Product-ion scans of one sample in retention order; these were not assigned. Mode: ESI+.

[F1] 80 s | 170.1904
Mz 170.190 Int 10000
Mz 128.951 Int 9066
Mz 146.962 Int 3661

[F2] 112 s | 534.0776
Mz 514.071 Int 10000
Mz 399.062 Int 5620
Mz 468.065 Int 2520
Mz 496.056 Int 2366
Mz 353.057 Int 1831
Mz 146.027 Int 1664
Mz 381.052 Int 1440
Mz 172.043 Int 1206
Mz 379.038 Int 1168
Mz 365.074 Int 1125

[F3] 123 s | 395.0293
Mz 367.036 Int 10000
Mz 349.025 Int 5537
Mz 321.027 Int 1080
Mz 289.058 Int 622
Mz 214.047 Int 591
Mz 303.042 Int 549
Mz 204.012 Int 414
Mz 263.042 Int 367
Mz 280.005 Int 251
Mz 143.010 Int 233

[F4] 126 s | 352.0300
Mz 324.028 Int 10000
Mz 304.040 Int 3090
Mz 292.058 Int 2751
Mz 283.003 Int 2540
Mz 290.059 Int 2526
Mz 326.044 Int 2484
Mz 306.019 Int 2349
Mz 334.014 Int 1253
Mz 285.017 Int 1153
Mz 282.000 Int 975

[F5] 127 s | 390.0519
Mz 367.036 Int 10000
Mz 349.025 Int 6309
Mz 321.027 Int 1329
Mz 289.058 Int 855
Mz 303.036 Int 773
Mz 280.003 Int 487
Mz 263.042 Int 443
Mz 331.014 Int 285
Mz 323.046 Int 280
Mz 282.019 Int 263

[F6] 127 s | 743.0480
Mz 367.036 Int 10000
Mz 349.025 Int 5825
Mz 743.048 Int 2247
Mz 321.027 Int 994
Mz 303.040 Int 633
Mz 289.057 Int 562
Mz 263.042 Int 255
Mz 280.003 Int 231
Mz 316.046 Int 230

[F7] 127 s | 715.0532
Mz 367.036 Int 10000
Mz 349.025 Int 5771
Mz 715.054 Int 1904
Mz 321.027 Int 1135
Mz 289.058 Int 590
Mz 303.042 Int 576
Mz 263.042 Int 395
Mz 280.003 Int 221
Mz 316.045 Int 215

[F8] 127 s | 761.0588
Mz 367.036 Int 10000
Mz 349.025 Int 5532
Mz 715.054 Int 3069
Mz 321.027 Int 855
Mz 743.047 Int 807
Mz 303.039 Int 627
Mz 289.058 Int 402

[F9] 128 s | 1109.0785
Mz 367.035 Int 10000
Mz 349.025 Int 6079
Mz 715.057 Int 3098
Mz 321.030 Int 1281
Mz 743.053 Int 1002
Mz 91.912 Int 519
Mz 911.026 Int 335
Mz 479.486 Int 319

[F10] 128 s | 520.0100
Mz 496.993 Int 10000
Mz 367.036 Int 8467
Mz 349.025 Int 5249
Mz 478.987 Int 1362
Mz 515.002 Int 1110
Mz 321.031 Int 867
Mz 390.023 Int 774
Mz 303.038 Int 359
Mz 289.058 Int 314
Mz 368.036 Int 275

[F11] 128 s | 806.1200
Mz 367.036 Int 10000
Mz 349.026 Int 4985
Mz 715.054 Int 2856
Mz 743.045 Int 447
Mz 321.030 Int 280
Mz 248.730 Int 230
Mz 415.238 Int 227
Mz 233.831 Int 224
Mz 621.479 Int 208

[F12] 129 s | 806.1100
Mz 367.036 Int 10000
Mz 349.025 Int 4834
Mz 715.054 Int 2529
Mz 365.020 Int 431
Mz 743.045 Int 385
Mz 289.058 Int 342
Mz 400.253 Int 340
Mz 393.011 Int 306
Mz 326.936 Int 289
Mz 617.371 Int 287

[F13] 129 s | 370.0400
Mz 370.036 Int 10000
Mz 352.025 Int 6265
Mz 368.024 Int 1532
Mz 324.030 Int 654
Mz 350.029 Int 549
Mz 306.040 Int 419
Mz 307.176 Int 351
Mz 304.042 Int 341
Mz 89.952 Int 314
Mz 290.060 Int 298

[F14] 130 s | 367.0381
Mz 367.037 Int 10000
Mz 349.025 Int 5903
Mz 365.020 Int 5630
Mz 277.988 Int 1259
Mz 279.037 Int 1212
Mz 303.019 Int 817
Mz 321.034 Int 743
Mz 289.058 Int 716
Mz 321.008 Int 647
Mz 339.021 Int 616

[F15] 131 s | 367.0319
Mz 365.020 Int 10000
Mz 349.025 Int 5024
Mz 277.988 Int 2288
Mz 279.037 Int 1991
Mz 321.011 Int 1951
Mz 303.015 Int 1599
Mz 339.021 Int 1097
Mz 261.027 Int 859
Mz 347.009 Int 786
Mz 289.058 Int 590

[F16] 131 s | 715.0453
Mz 367.036 Int 10000
Mz 349.025 Int 5874
Mz 715.045 Int 1469
Mz 321.027 Int 1130
Mz 303.036 Int 737
Mz 289.059 Int 517
Mz 263.042 Int 247
Mz 280.004 Int 224
Mz 323.047 Int 213

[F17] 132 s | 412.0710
Mz 367.040 Int 10000
Mz 365.020 Int 7056
Mz 349.025 Int 6079
Mz 339.021 Int 692
Mz 279.037 Int 551
Mz 321.010 Int 544
Mz 277.988 Int 531
Mz 347.010 Int 419
Mz 303.018 Int 410
Mz 289.057 Int 326

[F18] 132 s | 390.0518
Mz 367.036 Int 10000
Mz 349.025 Int 5747
Mz 321.027 Int 1147
Mz 289.058 Int 745
Mz 303.041 Int 588
Mz 280.004 Int 442
Mz 263.043 Int 391
Mz 323.046 Int 243
Mz 331.015 Int 211

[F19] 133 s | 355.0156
Mz 353.020 Int 10000
Mz 335.010 Int 1482
Mz 307.032 Int 1267

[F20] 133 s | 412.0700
Mz 367.038 Int 10000
Mz 349.025 Int 5195
Mz 365.020 Int 3208
Mz 384.034 Int 576
Mz 339.022 Int 410
Mz 303.018 Int 297

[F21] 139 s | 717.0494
Mz 367.036 Int 10000
Mz 349.025 Int 5952
Mz 321.027 Int 1091
Mz 717.050 Int 1007
Mz 289.058 Int 637
Mz 303.041 Int 634
Mz 263.042 Int 287
Mz 280.003 Int 235
Mz 323.046 Int 211

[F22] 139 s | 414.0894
Mz 367.036 Int 10000
Mz 349.025 Int 4797
Mz 369.032 Int 2598
Mz 321.031 Int 438
Mz 303.036 Int 206

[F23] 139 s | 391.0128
Mz 391.013 Int 10000
Mz 368.039 Int 3877
Mz 350.028 Int 2073
Mz 367.035 Int 598
Mz 322.030 Int 426
Mz 349.025 Int 288
Mz 149.023 Int 251
Mz 304.039 Int 229
Mz 290.061 Int 217
Mz 121.028 Int 188

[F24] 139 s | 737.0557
Mz 367.036 Int 10000
Mz 349.025 Int 5405
Mz 717.049 Int 1553
Mz 369.031 Int 787
Mz 321.027 Int 692
Mz 303.041 Int 403
Mz 289.058 Int 345
Mz 263.042 Int 210

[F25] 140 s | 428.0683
Mz 367.036 Int 10000
Mz 349.025 Int 5068
Mz 369.031 Int 1820
Mz 321.027 Int 385
Mz 303.041 Int 219

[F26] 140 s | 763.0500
Mz 367.036 Int 10000
Mz 349.025 Int 5352
Mz 717.049 Int 2356
Mz 321.027 Int 1043
Mz 303.036 Int 526
Mz 393.011 Int 433
Mz 289.057 Int 226

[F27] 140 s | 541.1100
Mz 367.036 Int 10000
Mz 349.025 Int 4680
Mz 369.032 Int 2316

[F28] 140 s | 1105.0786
Mz 367.036 Int 10000
Mz 349.025 Int 5493
Mz 717.050 Int 3484
Mz 321.027 Int 644
Mz 369.032 Int 415
Mz 303.042 Int 308
Mz 289.057 Int 228

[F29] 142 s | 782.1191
Mz 367.036 Int 10000
Mz 369.032 Int 8086
Mz 349.026 Int 4192
Mz 414.091 Int 1971

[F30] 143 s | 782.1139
Mz 367.036 Int 10000
Mz 369.032 Int 8179
Mz 349.025 Int 5093
Mz 414.089 Int 2284
Mz 692.434 Int 565
Mz 543.326 Int 518
Mz 766.475 Int 509
Mz 199.803 Int 445
Mz 136.039 Int 443
Mz 93.086 Int 410

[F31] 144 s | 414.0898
Mz 367.036 Int 10000
Mz 134.027 Int 6396
Mz 349.025 Int 4385
Mz 369.032 Int 2583
Mz 147.026 Int 1603
Mz 352.158 Int 898
Mz 396.183 Int 559
Mz 213.073 Int 501
Mz 88.039 Int 435
Mz 102.055 Int 403

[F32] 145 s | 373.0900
Mz 121.028 Int 10000
Mz 148.042 Int 7651
Mz 182.030 Int 7036
Mz 371.033 Int 3108
Mz 102.055 Int 2272
Mz 271.152 Int 2097
Mz 192.065 Int 1903
Mz 353.022 Int 1252
Mz 298.993 Int 693
Mz 224.038 Int 689

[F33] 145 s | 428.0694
Mz 367.036 Int 10000
Mz 349.025 Int 4495
Mz 369.033 Int 1613
Mz 321.030 Int 209

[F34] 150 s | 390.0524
Mz 367.036 Int 10000
Mz 349.025 Int 5952
Mz 321.028 Int 1266
Mz 289.058 Int 935
Mz 303.042 Int 629
Mz 263.043 Int 487
Mz 280.003 Int 417
Mz 323.046 Int 231
Mz 331.014 Int 231
Mz 316.046 Int 221

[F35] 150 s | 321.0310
Mz 219.989 Int 10000
Mz 321.031 Int 2343
Mz 160.043 Int 1692
Mz 203.049 Int 1541
Mz 277.046 Int 793
Mz 116.071 Int 481
Mz 100.951 Int 253

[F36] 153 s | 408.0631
Mz 367.036 Int 10000
Mz 349.025 Int 5264
Mz 273.112 Int 3555
Mz 321.031 Int 872
Mz 303.037 Int 285
Mz 187.075 Int 281
Mz 255.102 Int 262
Mz 289.058 Int 254
Mz 273.139 Int 253
Mz 227.107 Int 237

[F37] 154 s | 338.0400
Mz 294.046 Int 10000
Mz 128.040 Int 7847
Mz 338.035 Int 6899
Mz 242.051 Int 5068
Mz 263.004 Int 3926
Mz 277.019 Int 3235
Mz 253.019 Int 2471
Mz 241.043 Int 1997
Mz 219.998 Int 1836
Mz 235.993 Int 1616

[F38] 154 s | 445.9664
Mz 168.009 Int 10000
Mz 231.943 Int 1802
Mz 445.967 Int 1351
Mz 299.938 Int 706
Mz 168.032 Int 320

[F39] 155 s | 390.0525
Mz 367.036 Int 10000
Mz 349.025 Int 5869
Mz 321.027 Int 1355
Mz 303.041 Int 775
Mz 289.058 Int 693
Mz 280.003 Int 478
Mz 263.042 Int 423
Mz 282.019 Int 280
Mz 331.015 Int 262
Mz 323.046 Int 259

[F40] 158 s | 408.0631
Mz 367.036 Int 10000
Mz 349.026 Int 6094
Mz 273.112 Int 1180
Mz 321.031 Int 680
Mz 289.056 Int 602
Mz 280.003 Int 306
Mz 303.038 Int 233

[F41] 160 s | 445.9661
Mz 168.009 Int 10000
Mz 231.943 Int 2712
Mz 445.966 Int 1515
Mz 299.938 Int 615
Mz 241.952 Int 247

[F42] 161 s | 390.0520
Mz 367.036 Int 10000
Mz 349.025 Int 5708
Mz 321.027 Int 1149
Mz 303.041 Int 746
Mz 289.058 Int 604
Mz 263.042 Int 414
Mz 280.003 Int 403
Mz 323.045 Int 288
Mz 331.015 Int 238
Mz 316.046 Int 216

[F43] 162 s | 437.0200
Mz 289.009 Int 10000
Mz 333.989 Int 7373
Mz 320.999 Int 1675
Mz 307.020 Int 867
Mz 293.004 Int 835
Mz 172.042 Int 460
Mz 146.027 Int 435
Mz 305.003 Int 424
Mz 300.000 Int 369
Mz 301.009 Int 342

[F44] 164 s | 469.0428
Mz 289.009 Int 10000
Mz 333.989 Int 8984
Mz 395.990 Int 2496
Mz 307.020 Int 1438
Mz 377.978 Int 1300
Mz 320.999 Int 1092
Mz 352.000 Int 642
Mz 300.000 Int 616
Mz 293.005 Int 344
Mz 288.976 Int 320

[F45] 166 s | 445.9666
Mz 168.009 Int 10000
Mz 231.943 Int 2081
Mz 445.965 Int 1539
Mz 299.938 Int 919
Mz 89.060 Int 824
Mz 133.086 Int 323

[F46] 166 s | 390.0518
Mz 367.036 Int 10000
Mz 349.025 Int 5957
Mz 321.027 Int 1287
Mz 289.058 Int 850
Mz 303.036 Int 517
Mz 280.003 Int 496
Mz 263.043 Int 414
Mz 323.047 Int 243
Mz 282.018 Int 234
Mz 331.013 Int 233

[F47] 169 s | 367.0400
Mz 367.036 Int 10000
Mz 349.025 Int 5361
Mz 321.028 Int 1283
Mz 289.058 Int 808
Mz 303.041 Int 699
Mz 280.004 Int 540
Mz 263.042 Int 493
Mz 279.037 Int 324
Mz 323.047 Int 287
Mz 281.053 Int 156

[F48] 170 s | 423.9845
Mz 289.009 Int 10000
Mz 333.989 Int 6958
Mz 307.018 Int 1770
Mz 217.086 Int 1465
Mz 320.999 Int 1379
Mz 300.001 Int 575
Mz 301.009 Int 568
Mz 293.004 Int 564
Mz 148.043 Int 471
Mz 274.994 Int 399

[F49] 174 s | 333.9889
Mz 289.009 Int 10000
Mz 333.988 Int 4519
Mz 307.020 Int 1488
Mz 320.998 Int 1115
Mz 300.001 Int 768
Mz 294.941 Int 724
Mz 301.008 Int 313
Mz 293.006 Int 299
Mz 211.075 Int 241
Mz 193.125 Int 209

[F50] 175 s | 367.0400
Mz 367.036 Int 10000
Mz 349.026 Int 5469
Mz 321.027 Int 1268
Mz 303.040 Int 659
Mz 289.058 Int 598
Mz 263.042 Int 415
Mz 280.004 Int 323
Mz 316.045 Int 314
Mz 323.046 Int 306
Mz 331.015 Int 158

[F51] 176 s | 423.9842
Mz 289.009 Int 10000
Mz 333.989 Int 6738
Mz 367.037 Int 1888
Mz 307.019 Int 1638
Mz 320.999 Int 1477
Mz 349.024 Int 750
Mz 300.001 Int 510
Mz 274.994 Int 509
Mz 293.005 Int 474
Mz 395.990 Int 423

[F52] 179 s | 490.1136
Mz 203.085 Int 10000
Mz 160.043 Int 7856
Mz 148.043 Int 5166
Mz 323.106 Int 4937
Mz 176.070 Int 4558
Mz 206.027 Int 2021
Mz 355.077 Int 1960
Mz 174.055 Int 1810
Mz 102.055 Int 1599
Mz 121.028 Int 1356

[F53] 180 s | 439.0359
Mz 422.028 Int 10000
Mz 370.051 Int 3396
Mz 190.032 Int 2146
Mz 191.035 Int 2014
Mz 352.041 Int 1274
Mz 369.047 Int 790
Mz 327.046 Int 678
Mz 410.028 Int 631
Mz 392.017 Int 594
Mz 268.021 Int 533

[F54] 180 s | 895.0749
Mz 439.036 Int 10000
Mz 670.029 Int 4336
Mz 421.025 Int 3936
Mz 369.048 Int 753
Mz 190.032 Int 623
Mz 652.017 Int 345
Mz 582.032 Int 293
Mz 351.038 Int 282
Mz 403.015 Int 247

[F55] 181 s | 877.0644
Mz 439.036 Int 10000
Mz 421.025 Int 4307
Mz 670.029 Int 3735
Mz 369.048 Int 908
Mz 190.032 Int 664
Mz 652.023 Int 631
Mz 582.030 Int 353
Mz 351.037 Int 296

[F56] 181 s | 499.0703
Mz 439.036 Int 10000
Mz 421.025 Int 2460
Mz 440.040 Int 1459
Mz 369.048 Int 926
Mz 190.032 Int 801
Mz 422.028 Int 375
Mz 351.037 Int 314

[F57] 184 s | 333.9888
Mz 289.008 Int 10000
Mz 333.990 Int 3931
Mz 307.020 Int 1953
Mz 321.000 Int 1591
Mz 294.943 Int 656
Mz 301.008 Int 553
Mz 146.059 Int 546
Mz 171.067 Int 375
Mz 136.022 Int 317

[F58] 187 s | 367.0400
Mz 367.036 Int 10000
Mz 349.025 Int 5322
Mz 321.027 Int 1302
Mz 117.091 Int 1035
Mz 289.057 Int 756
Mz 303.041 Int 581
Mz 280.004 Int 449
Mz 263.042 Int 421
Mz 282.019 Int 359
Mz 323.046 Int 287

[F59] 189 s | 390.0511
Mz 367.036 Int 10000
Mz 349.025 Int 5381
Mz 321.027 Int 1181
Mz 289.058 Int 759
Mz 303.041 Int 637
Mz 280.003 Int 468
Mz 263.042 Int 347
Mz 323.045 Int 254
Mz 282.018 Int 243

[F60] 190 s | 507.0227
Mz 439.035 Int 10000
Mz 461.017 Int 8550
Mz 421.024 Int 2922
Mz 369.050 Int 1005
Mz 507.024 Int 882
Mz 439.094 Int 472
Mz 190.032 Int 312
Mz 127.979 Int 224

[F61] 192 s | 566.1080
Mz 295.056 Int 10000
Mz 413.061 Int 9897
Mz 428.076 Int 8931
Mz 293.040 Int 8535
Mz 327.027 Int 4187
Mz 134.027 Int 3479
Mz 208.043 Int 2917
Mz 415.077 Int 2069
Mz 121.028 Int 2063
Mz 137.005 Int 575

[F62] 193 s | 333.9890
Mz 289.009 Int 10000
Mz 333.989 Int 4939
Mz 307.019 Int 1989
Mz 321.002 Int 837
Mz 301.009 Int 656
Mz 212.176 Int 421
Mz 320.772 Int 415
Mz 293.004 Int 408
Mz 111.098 Int 361

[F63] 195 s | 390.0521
Mz 367.036 Int 10000
Mz 349.025 Int 5957
Mz 321.027 Int 1187
Mz 289.058 Int 734
Mz 303.042 Int 665
Mz 280.004 Int 501
Mz 263.042 Int 374
Mz 316.045 Int 265
Mz 323.046 Int 258
Mz 331.015 Int 251

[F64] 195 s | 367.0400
Mz 367.036 Int 10000
Mz 349.025 Int 6123
Mz 321.027 Int 1219
Mz 289.057 Int 771
Mz 303.036 Int 745
Mz 117.091 Int 626
Mz 280.003 Int 360
Mz 263.043 Int 354
Mz 115.075 Int 167
Mz 175.132 Int 152

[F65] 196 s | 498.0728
Mz 439.036 Int 10000
Mz 421.025 Int 1648
Mz 391.015 Int 1057
Mz 369.048 Int 721
Mz 409.024 Int 545
Mz 457.046 Int 469
Mz 190.032 Int 455
Mz 351.039 Int 219

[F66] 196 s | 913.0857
Mz 439.036 Int 10000
Mz 670.029 Int 3093
Mz 421.025 Int 2455
Mz 391.015 Int 760
Mz 457.048 Int 481
Mz 369.049 Int 444
Mz 409.026 Int 384
Mz 688.040 Int 360
Mz 652.015 Int 255
Mz 190.032 Int 243

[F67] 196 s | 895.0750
Mz 439.036 Int 10000
Mz 421.025 Int 3076
Mz 670.028 Int 2949
Mz 391.013 Int 940
Mz 369.048 Int 777
Mz 190.032 Int 543
Mz 409.025 Int 482
Mz 457.045 Int 452
Mz 652.014 Int 321
Mz 582.032 Int 200

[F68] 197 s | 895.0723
Mz 439.035 Int 10000
Mz 670.029 Int 3369
Mz 421.025 Int 2267
Mz 391.013 Int 635
Mz 575.471 Int 315
Mz 367.873 Int 301
Mz 694.173 Int 300

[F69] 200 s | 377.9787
Mz 289.009 Int 10000
Mz 333.989 Int 2299
Mz 307.020 Int 1553
Mz 320.998 Int 1492
Mz 162.058 Int 607
Mz 293.004 Int 484
Mz 300.002 Int 470
Mz 285.054 Int 261
Mz 274.993 Int 251
Mz 146.060 Int 234

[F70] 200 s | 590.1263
Mz 423.064 Int 10000
Mz 234.039 Int 7012
Mz 216.028 Int 2323
Mz 160.043 Int 2288
Mz 395.069 Int 880
Mz 572.115 Int 822
Mz 512.093 Int 772
Mz 233.043 Int 295
Mz 204.029 Int 252
Mz 377.059 Int 249

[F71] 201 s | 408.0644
Mz 367.036 Int 10000
Mz 349.025 Int 5005
Mz 160.043 Int 4937
Mz 148.043 Int 2113
Mz 237.073 Int 1636
Mz 116.070 Int 1595
Mz 179.085 Int 1422
Mz 181.101 Int 1350
Mz 390.171 Int 901
Mz 205.102 Int 883

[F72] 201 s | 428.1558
Mz 88.039 Int 10000
Mz 173.042 Int 8506
Mz 165.999 Int 5903
Mz 257.099 Int 5557
Mz 134.027 Int 5127
Mz 239.089 Int 4209
Mz 197.042 Int 3452
Mz 275.110 Int 1758
Mz 136.043 Int 1483
Mz 171.026 Int 888

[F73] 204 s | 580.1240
Mz 295.056 Int 10000
Mz 413.062 Int 8306
Mz 293.041 Int 7568
Mz 148.042 Int 7388
Mz 442.091 Int 6299
Mz 208.043 Int 4556
Mz 415.077 Int 3840
Mz 121.028 Int 3523
Mz 190.032 Int 1203
Mz 182.030 Int 1074

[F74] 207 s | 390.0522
Mz 367.036 Int 10000
Mz 349.025 Int 6045
Mz 321.027 Int 1316
Mz 303.040 Int 853
Mz 289.057 Int 790
Mz 263.042 Int 404
Mz 280.004 Int 404
Mz 323.046 Int 262
Mz 316.044 Int 260
Mz 279.036 Int 205

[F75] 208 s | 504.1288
Mz 203.085 Int 10000
Mz 160.043 Int 6968
Mz 148.043 Int 5347
Mz 176.071 Int 5083
Mz 323.106 Int 4905
Mz 355.078 Int 3252
Mz 206.027 Int 2749
Mz 102.055 Int 1852
Mz 174.055 Int 1702
Mz 218.031 Int 1450

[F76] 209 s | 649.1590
Mz 389.018 Int 10000
Mz 649.159 Int 8975
Mz 631.149 Int 7021
Mz 591.117 Int 3718
Mz 429.049 Int 753
Mz 371.010 Int 493
Mz 407.028 Int 304
Mz 447.061 Int 243

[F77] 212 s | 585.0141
Mz 146.027 Int 10000
Mz 421.984 Int 2034
Mz 585.014 Int 1611
Mz 378.987 Int 991
Mz 302.946 Int 922
Mz 333.989 Int 843
Mz 289.009 Int 749
Mz 102.037 Int 707
Mz 437.978 Int 493
Mz 320.958 Int 372

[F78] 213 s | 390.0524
Mz 367.036 Int 10000
Mz 349.026 Int 5752
Mz 321.028 Int 1214
Mz 289.058 Int 803
Mz 303.036 Int 570
Mz 280.004 Int 455
Mz 263.042 Int 444
Mz 323.046 Int 265
Mz 331.015 Int 253
Mz 279.036 Int 213

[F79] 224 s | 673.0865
Mz 367.036 Int 10000
Mz 349.025 Int 7261
Mz 673.086 Int 3413
Mz 325.068 Int 2595
Mz 128.053 Int 1823
Mz 321.027 Int 1328
Mz 538.049 Int 739
Mz 172.043 Int 691
Mz 303.042 Int 616
Mz 289.059 Int 545

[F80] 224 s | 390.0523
Mz 367.036 Int 10000
Mz 349.025 Int 5874
Mz 321.027 Int 1120
Mz 136.043 Int 865
Mz 289.058 Int 668
Mz 303.042 Int 638
Mz 181.101 Int 508
Mz 280.004 Int 437
Mz 263.043 Int 363
Mz 323.046 Int 254

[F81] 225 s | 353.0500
Mz 353.045 Int 10000
Mz 303.008 Int 4539
Mz 321.019 Int 3665
Mz 275.013 Int 2070
Mz 251.013 Int 920
Mz 85.028 Int 307
Mz 240.044 Int 253
Mz 103.039 Int 161
Mz 335.034 Int 128

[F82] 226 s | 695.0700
Mz 594.020 Int 10000
Mz 695.067 Int 6299
Mz 369.031 Int 2737
Mz 371.011 Int 2671
Mz 617.094 Int 1964
Mz 367.035 Int 1561
Mz 148.965 Int 1453
Mz 475.001 Int 1404
Mz 548.033 Int 1194
Mz 490.043 Int 1101

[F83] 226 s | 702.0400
Mz 289.009 Int 10000
Mz 247.090 Int 9951
Mz 333.989 Int 8574
Mz 146.027 Int 7397
Mz 325.067 Int 7310
Mz 190.031 Int 3267
Mz 378.988 Int 2966
Mz 102.037 Int 2847
Mz 223.012 Int 2715
Mz 128.053 Int 2688

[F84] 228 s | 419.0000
Mz 289.009 Int 10000
Mz 333.989 Int 5464
Mz 307.019 Int 1583
Mz 320.999 Int 1516
Mz 293.004 Int 640
Mz 300.001 Int 528
Mz 301.009 Int 421
Mz 274.994 Int 353
Mz 146.060 Int 302
Mz 294.941 Int 290

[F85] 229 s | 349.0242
Mz 349.025 Int 10000
Mz 321.028 Int 3757
Mz 289.058 Int 2498
Mz 280.003 Int 2180
Mz 303.035 Int 1851
Mz 263.043 Int 1515
Mz 282.019 Int 1251
Mz 277.055 Int 894
Mz 279.037 Int 823
Mz 306.007 Int 795

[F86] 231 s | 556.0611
Mz 409.179 Int 10000
Mz 556.060 Int 2322
Mz 324.163 Int 2106
Mz 306.151 Int 1729
Mz 236.074 Int 1210
Mz 381.184 Int 1144
Mz 393.031 Int 756
Mz 439.036 Int 748
Mz 481.200 Int 729
Mz 153.037 Int 692

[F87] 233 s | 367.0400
Mz 367.036 Int 10000
Mz 349.025 Int 5249
Mz 289.059 Int 1010
Mz 321.033 Int 998
Mz 303.038 Int 790
Mz 213.077 Int 270
Mz 263.044 Int 259
Mz 280.004 Int 228
Mz 94.065 Int 221
Mz 105.070 Int 201

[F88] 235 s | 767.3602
Mz 384.184 Int 10000
Mz 283.063 Int 3042
Mz 338.178 Int 1576
Mz 134.027 Int 1342
Mz 211.042 Int 1299
Mz 193.032 Int 1243
Mz 102.055 Int 1163
Mz 353.142 Int 931
Mz 153.037 Int 550
Mz 263.109 Int 442

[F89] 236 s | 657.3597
Mz 384.184 Int 10000
Mz 283.063 Int 2725
Mz 338.178 Int 1473
Mz 134.027 Int 1220
Mz 102.055 Int 1083
Mz 211.042 Int 1049
Mz 193.032 Int 996
Mz 353.141 Int 947
Mz 153.037 Int 387
Mz 263.110 Int 382

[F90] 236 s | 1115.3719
Mz 367.036 Int 10000
Mz 349.026 Int 5352
Mz 732.201 Int 3887
Mz 321.031 Int 890
Mz 303.037 Int 464
Mz 338.178 Int 346

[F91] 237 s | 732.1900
Mz 367.036 Int 10000
Mz 349.026 Int 6211
Mz 321.027 Int 1191
Mz 289.058 Int 654
Mz 303.041 Int 652
Mz 338.178 Int 441
Mz 263.042 Int 426
Mz 428.148 Int 380
Mz 280.003 Int 305
Mz 323.047 Int 269

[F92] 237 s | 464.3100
Mz 464.312 Int 10000
Mz 250.216 Int 6738
Mz 278.211 Int 1509
Mz 222.222 Int 891
Mz 180.138 Int 737
Mz 187.108 Int 730
Mz 393.275 Int 547
Mz 347.269 Int 431
Mz 97.065 Int 148

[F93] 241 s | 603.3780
Mz 299.125 Int 10000
Mz 305.127 Int 2512
Mz 287.116 Int 1912
Mz 245.106 Int 1206
Mz 227.095 Int 1103
Mz 327.121 Int 959
Mz 116.986 Int 931
Mz 325.067 Int 776
Mz 98.975 Int 768
Mz 367.036 Int 740

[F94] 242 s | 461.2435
Mz 178.032 Int 10000
Mz 206.027 Int 6484
Mz 154.032 Int 6240
Mz 326.213 Int 5225
Mz 290.117 Int 2581
Mz 137.006 Int 2236
Mz 262.122 Int 1339
Mz 443.143 Int 1312
Mz 397.284 Int 1281
Mz 181.102 Int 1161

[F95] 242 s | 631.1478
Mz 389.019 Int 10000
Mz 613.138 Int 6333
Mz 631.148 Int 1722
Mz 299.125 Int 490
Mz 371.007 Int 294
Mz 345.003 Int 280
Mz 407.026 Int 210

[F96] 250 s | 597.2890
Mz 597.289 Int 10000
Mz 387.152 Int 1732
Mz 500.237 Int 1655
Mz 533.295 Int 1322
Mz 454.230 Int 659
Mz 369.142 Int 501
Mz 222.074 Int 461
Mz 354.158 Int 409
Mz 240.083 Int 346
Mz 341.147 Int 342

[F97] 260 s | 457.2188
Mz 204.015 Int 10000
Mz 221.041 Int 3210
Mz 425.062 Int 2646
Mz 172.042 Int 1923
Mz 216.028 Int 1284
Mz 218.023 Int 961
Mz 266.133 Int 805
Mz 439.035 Int 773
Mz 281.156 Int 767
Mz 156.089 Int 745

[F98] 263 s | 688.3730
Mz 143.085 Int 10000
Mz 200.078 Int 7153
Mz 245.154 Int 6470
Mz 227.143 Int 4622
Mz 209.132 Int 2284
Mz 198.062 Int 1298
Mz 225.128 Int 702
Mz 152.057 Int 695
Mz 183.117 Int 333
Mz 207.117 Int 331

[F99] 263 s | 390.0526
Mz 367.036 Int 10000
Mz 349.025 Int 5903
Mz 321.027 Int 1235
Mz 289.058 Int 732
Mz 303.039 Int 692
Mz 263.043 Int 469
Mz 280.004 Int 385
Mz 279.038 Int 246
Mz 323.046 Int 202

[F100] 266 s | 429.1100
Mz 429.113 Int 10000
Mz 277.029 Int 1711
Mz 411.102 Int 1429
Mz 219.059 Int 327
Mz 263.013 Int 186
Mz 179.106 Int 144
Mz 250.005 Int 141
Mz 393.073 Int 127
Mz 236.997 Int 126
Mz 211.108 Int 122

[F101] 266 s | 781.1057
Mz 367.036 Int 10000
Mz 349.025 Int 5947
Mz 556.060 Int 1696
Mz 439.036 Int 1405
Mz 295.056 Int 1237
Mz 441.051 Int 1140
Mz 321.027 Int 878
Mz 397.062 Int 637
Mz 325.068 Int 625
Mz 781.106 Int 553

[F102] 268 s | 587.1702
Mz 342.016 Int 10000
Mz 173.071 Int 7686
Mz 143.085 Int 4912
Mz 277.063 Int 4426
Mz 278.071 Int 4241
Mz 343.024 Int 3772
Mz 160.063 Int 2512
Mz 245.153 Int 1755
Mz 227.143 Int 1604
Mz 310.061 Int 1501

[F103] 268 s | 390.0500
Mz 367.036 Int 10000
Mz 349.025 Int 5303
Mz 321.028 Int 1281
Mz 289.058 Int 714
Mz 303.041 Int 711
Mz 263.043 Int 379
Mz 280.004 Int 348
Mz 323.045 Int 301

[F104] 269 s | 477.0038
Mz 458.995 Int 10000
Mz 431.000 Int 2878
Mz 477.006 Int 1366
Mz 440.984 Int 1354
Mz 285.965 Int 1152
Mz 412.988 Int 887
Mz 236.030 Int 870
Mz 389.007 Int 759
Mz 443.972 Int 696
Mz 78.959 Int 374

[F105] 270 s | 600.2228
Mz 161.038 Int 10000
Mz 204.015 Int 7500
Mz 172.043 Int 2998
Mz 128.053 Int 2603
Mz 325.067 Int 1981
Mz 160.025 Int 1807
Mz 600.222 Int 1465
Mz 364.045 Int 1018
Mz 266.133 Int 724
Mz 96.081 Int 720

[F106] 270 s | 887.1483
Mz 455.070 Int 10000
Mz 230.025 Int 2534
Mz 248.035 Int 1760
Mz 317.038 Int 800
Mz 335.048 Int 668
Mz 437.061 Int 564

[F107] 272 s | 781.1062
Mz 367.036 Int 10000
Mz 349.025 Int 5747
Mz 439.036 Int 4087
Mz 325.067 Int 2681
Mz 441.052 Int 1484
Mz 556.060 Int 1445
Mz 397.062 Int 1235
Mz 321.028 Int 914
Mz 319.014 Int 782
Mz 128.053 Int 754

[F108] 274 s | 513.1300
Mz 495.124 Int 10000
Mz 513.134 Int 5195
Mz 276.993 Int 2585
Mz 250.006 Int 2380
Mz 463.097 Int 2106
Mz 227.106 Int 1168
Mz 445.088 Int 925
Mz 248.997 Int 918
Mz 167.085 Int 908
Mz 379.039 Int 632

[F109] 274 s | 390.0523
Mz 367.036 Int 10000
Mz 349.026 Int 5527
Mz 321.028 Int 1102
Mz 303.042 Int 694
Mz 289.058 Int 648
Mz 263.042 Int 421
Mz 280.003 Int 348
Mz 323.044 Int 219
Mz 316.044 Int 204

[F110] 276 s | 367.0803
Mz 367.080 Int 10000
Mz 335.052 Int 3362
Mz 349.025 Int 1801
Mz 349.104 Int 854
Mz 252.003 Int 786
Mz 307.056 Int 665
Mz 321.028 Int 456
Mz 265.011 Int 268
Mz 289.057 Int 246
Mz 147.026 Int 130

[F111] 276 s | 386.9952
Mz 343.005 Int 10000
Mz 303.957 Int 8486
Mz 386.994 Int 5977
Mz 327.027 Int 3440
Mz 298.996 Int 2197
Mz 160.043 Int 2007
Mz 287.980 Int 1855
Mz 301.941 Int 1840
Mz 317.936 Int 1389
Mz 324.993 Int 1232

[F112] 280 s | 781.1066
Mz 367.036 Int 10000
Mz 439.036 Int 6431
Mz 349.025 Int 5752
Mz 441.051 Int 2856
Mz 397.062 Int 1875
Mz 319.015 Int 1265
Mz 556.060 Int 1147
Mz 321.027 Int 1140
Mz 295.056 Int 1068
Mz 325.067 Int 955

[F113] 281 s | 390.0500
Mz 367.036 Int 10000
Mz 349.025 Int 5601
Mz 321.028 Int 1331
Mz 289.058 Int 731
Mz 303.041 Int 701
Mz 280.003 Int 508
Mz 263.043 Int 450
Mz 265.216 Int 360
Mz 282.020 Int 261
Mz 279.038 Int 239

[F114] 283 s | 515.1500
Mz 90.037 Int 10000
Mz 497.138 Int 8687
Mz 515.148 Int 3298
Mz 250.005 Int 3042
Mz 276.992 Int 2389
Mz 279.026 Int 342
Mz 479.129 Int 215

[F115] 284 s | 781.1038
Mz 367.036 Int 10000
Mz 439.035 Int 5933
Mz 349.025 Int 4854
Mz 325.067 Int 2141
Mz 556.059 Int 1952
Mz 441.052 Int 1888
Mz 295.057 Int 1083
Mz 424.195 Int 696
Mz 319.015 Int 613
Mz 100.021 Int 609

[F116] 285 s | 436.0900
Mz 418.077 Int 10000
Mz 209.046 Int 9766
Mz 208.042 Int 8999
Mz 210.037 Int 7759
Mz 211.041 Int 7314
Mz 137.005 Int 2454
Mz 139.001 Int 1910
Mz 120.044 Int 1549
Mz 138.009 Int 1337
Mz 178.032 Int 1104

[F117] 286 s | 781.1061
Mz 367.036 Int 10000
Mz 349.025 Int 6685
Mz 439.036 Int 3735
Mz 441.051 Int 2050
Mz 397.062 Int 1523
Mz 781.106 Int 1444
Mz 321.027 Int 1287
Mz 295.056 Int 1246
Mz 556.061 Int 1234
Mz 319.015 Int 884

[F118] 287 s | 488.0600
Mz 277.029 Int 10000
Mz 351.012 Int 8740
Mz 323.016 Int 7925
Mz 368.038 Int 5122
Mz 309.000 Int 4912
Mz 488.060 Int 3005
Mz 369.022 Int 1609
Mz 250.005 Int 1543
Mz 121.028 Int 454
Mz 275.013 Int 428

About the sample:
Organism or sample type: Pseudomonas
Acquired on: Q Exactive
Preparation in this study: Crude Pseudomonas extract fractionated by SPE (20-100%) and numbered chromatographic fractions; LC-MS/MS on a Q Exactive.
Study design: Bioactivity-guided fractionation of a crude Pseudomonas extract. The extract was separated by solid-phase extraction steps and numbered fractions, which were analysed by LC-MS/MS.
Fraction: 16
Title: Fractions Pseudomonas
Tags: Bioactivity guided fractionation
